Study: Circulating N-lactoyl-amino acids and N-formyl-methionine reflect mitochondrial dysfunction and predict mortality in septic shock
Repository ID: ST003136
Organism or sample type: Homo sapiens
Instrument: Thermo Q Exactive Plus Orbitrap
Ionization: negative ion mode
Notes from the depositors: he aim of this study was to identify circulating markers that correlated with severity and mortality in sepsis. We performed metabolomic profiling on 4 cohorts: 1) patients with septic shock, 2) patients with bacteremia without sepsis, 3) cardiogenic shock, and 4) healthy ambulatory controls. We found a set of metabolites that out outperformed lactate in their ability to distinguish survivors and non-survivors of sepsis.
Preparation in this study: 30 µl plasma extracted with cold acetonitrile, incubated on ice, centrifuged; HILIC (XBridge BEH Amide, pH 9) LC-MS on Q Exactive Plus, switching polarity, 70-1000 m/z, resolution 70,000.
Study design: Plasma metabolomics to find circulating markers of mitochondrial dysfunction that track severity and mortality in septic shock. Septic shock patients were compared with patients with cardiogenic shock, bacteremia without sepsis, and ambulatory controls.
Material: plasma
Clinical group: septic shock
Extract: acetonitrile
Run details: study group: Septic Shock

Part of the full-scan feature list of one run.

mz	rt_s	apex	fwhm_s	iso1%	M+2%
206.034	92	1.9e5	6	-	-
93.035	92	1.8e5	10	-	-
173.072	92	1.4e5	9	-	-
171.065	92	1.4e5	8	-	-
219.114	92	6.6e4	7	-	-
216.063	93	9.7e5	7	11	-
435.203	93	8.0e5	7	24	-
762.508	93	5.0e5	6	68	-
766.539	93	3.8e5	7	46	-
340.188	93	3.5e5	7	-	-
139.007	93	2.9e5	8	-	-
191.108	93	2.9e5	9	-	-
149.048	93	2.3e5	5	-	-
147.118	93	2.2e5	6	-	-
814.561	93	1.9e5	8	-	-
165.019	93	1.8e5	7	-	-
134.865	93	1.7e5	13	-	-
135.056	93	1.7e5	9	-	-
739.512	93	1.5e5	5	-	-
141.044	93	1.1e5	5	-	-
750.544	93	1.1e5	5	-	-
225.982	93	1.1e5	6	-	-
197.049	93	9.2e4	9	-	-
123.057	93	8.7e4	10	-	-
445.190	94	7.1e5	6	22	-
799.561	94	6.7e5	8	46	-
844.607	94	6.5e5	8	49	15
167.020	94	4.8e5	5	-	-
141.067	94	4.8e5	5	-	-
225.008	94	4.3e5	6	-	-
328.188	94	4.0e5	5	-	-
246.577	94	3.3e5	6	-	-
171.012	94	2.7e5	7	-	-
429.301	94	2.2e5	5	-	-
408.240	94	2.0e5	5	-	-
790.564	94	1.9e5	8	-	-
279.614	94	1.9e5	5	-	-
230.193	94	1.7e5	5	-	-
90.734	94	1.7e5	7	-	-
218.013	94	1.4e5	6	-	-
152.035	94	1.3e5	20	-	-
379.079	94	1.0e5	5	-	-
167.108	95	1.2e6	6	10	-
215.165	95	9.2e5	5	-	-
227.997	95	8.2e5	7	-	-
336.157	95	7.9e5	5	-	-
185.118	95	6.8e5	6	-	-
84.009	95	3.8e5	9	-	-
387.185	95	3.7e5	5	-	-
93.997	95	3.1e5	5	-	-
217.144	95	3.1e5	5	-	-
194.046	95	2.2e5	3	-	-
225.125	95	2.1e5	8	-	-
103.004	95	1.6e5	8	-	-
827.597	95	1.4e5	10	-	-
201.982	95	1.4e5	7	-	-
309.207	95	9.5e4	5	-	-
181.018	95	8.2e4	5	-	-
287.223	95	5.8e4	10	-	-
461.231	97	1.1e6	6	25	-
101.025	97	1.1e6	7	-	-
96.021	97	8.8e5	3	-	-
98.025	97	7.9e5	7	-	-
885.550	97	7.6e5	3	53	-
270.014	97	6.5e5	3	-	-
221.082	97	6.2e5	3	-	-
253.145	97	5.8e5	3	-	-
121.102	97	5.8e5	5	-	-
290.034	97	5.8e5	8	-	-
187.049	97	5.7e5	3	-	-
211.134	97	5.5e5	5	-	-
82.017	97	5.4e5	3	-	-
163.040	97	5.3e5	3	-	-
128.035	97	4.8e5	8	-	-
509.289	97	4.7e5	3	-	-
453.177	97	4.6e5	3	-	-
113.012	97	4.5e5	3	-	-
163.077	97	4.4e5	5	-	-
271.069	97	4.1e5	7	-	-
247.071	97	3.9e5	5	-	-
459.215	97	3.7e5	30	27	-
201.150	97	3.6e5	6	-	-
185.044	97	3.2e5	3	-	-
314.173	97	3.2e5	3	-	-
109.041	97	3.1e5	6	-	-
124.991	97	3.1e5	5	-	-
150.031	97	2.8e5	3	-	-
154.051	97	2.8e5	6	-	-
81.022	97	2.6e5	3	-	-
169.049	97	2.3e5	3	-	-
431.211	97	2.2e5	5	-	-
189.052	97	2.1e5	6	-	-
139.051	97	2.1e5	5	-	-
124.015	97	1.8e5	5	-	-
134.061	97	1.7e5	3	-	-
248.096	97	1.6e5	3	-	-
183.103	97	1.6e5	7	-	-
457.200	97	1.6e5	8	-	-
137.036	97	1.4e5	3	-	-
183.033	97	1.2e5	9	-	-
